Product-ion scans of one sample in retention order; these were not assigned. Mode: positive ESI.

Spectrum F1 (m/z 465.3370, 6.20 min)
207.1005	182
233.1137	155
251.2923	133
370.1496	214
405.1669	138
422.1514	149
450.2497	133
451.3373	160
465.3421	999

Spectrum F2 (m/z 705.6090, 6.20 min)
96.0466	355
184.0747	356
270.0703	360
378.2931	687
395.3067	307
674.4773	813
675.4828	738
688.5001	347
689.3460	261
705.6100	999

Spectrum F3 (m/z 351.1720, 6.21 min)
165.1052	89
234.0808	97
247.1450	999
248.1474	273
251.0703	84
259.0676	78
267.0010	191
293.1019	81
334.1454	87
351.1689	430

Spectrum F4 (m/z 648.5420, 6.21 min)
251.1800	120
274.0692	93
276.0864	999
293.2376	77
377.3208	663
607.4741	96
616.3027	87
619.4747	315
630.4821	101
633.4998	87

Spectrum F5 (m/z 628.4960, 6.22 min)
330.2058	248
349.2249	142
372.2171	231
586.4802	999
587.4830	680
592.4377	299
593.4438	138
610.4456	737
611.4359	242
611.4583	125

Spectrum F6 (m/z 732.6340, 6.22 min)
184.0723	999
185.0722	225
420.3088	92
456.3650	170
470.3456	145
472.3629	130
474.3649	81
474.3827	152
480.3643	105
498.3765	88

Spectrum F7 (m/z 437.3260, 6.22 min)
281.1917	256
282.1552	235
312.2100	463
359.1400	270
365.2820	999
399.3630	531
405.3152	889
406.3160	318
407.2918	404
422.4415	330

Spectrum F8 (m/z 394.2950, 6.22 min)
173.0992	94
185.1313	63
199.1095	90
253.1569	69
267.1763	143
268.1815	999
269.1869	413
270.1940	67
335.2782	66
339.3265	146

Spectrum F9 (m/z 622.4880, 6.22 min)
167.0593	167
195.0549	287
213.0661	999
214.0704	67
222.1945	63
342.1394	62
437.2468	59
604.3531	66
605.4538	109
620.4520	76

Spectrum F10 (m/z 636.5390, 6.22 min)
167.0664	437
251.1776	489
263.0432	664
361.2303	798
479.1766	422
595.3612	596
618.4654	999
619.4683	459
620.2809	429
621.3405	421

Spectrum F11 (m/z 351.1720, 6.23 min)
165.1057	100
247.1432	361
252.1094	114
282.1372	136
295.1279	104
321.1160	116
322.1451	133
333.1753	100
334.1444	104
351.1679	999

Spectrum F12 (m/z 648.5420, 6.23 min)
251.1776	288
253.1906	196
276.0858	999
293.2292	194
377.3217	876
383.3878	196
619.4736	510
620.4765	244
629.4944	202
632.5004	411

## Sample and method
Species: Lecanicillium psalliotae
MS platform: Xevo TQ MS
Strain: H35
Medium: coffee
Project: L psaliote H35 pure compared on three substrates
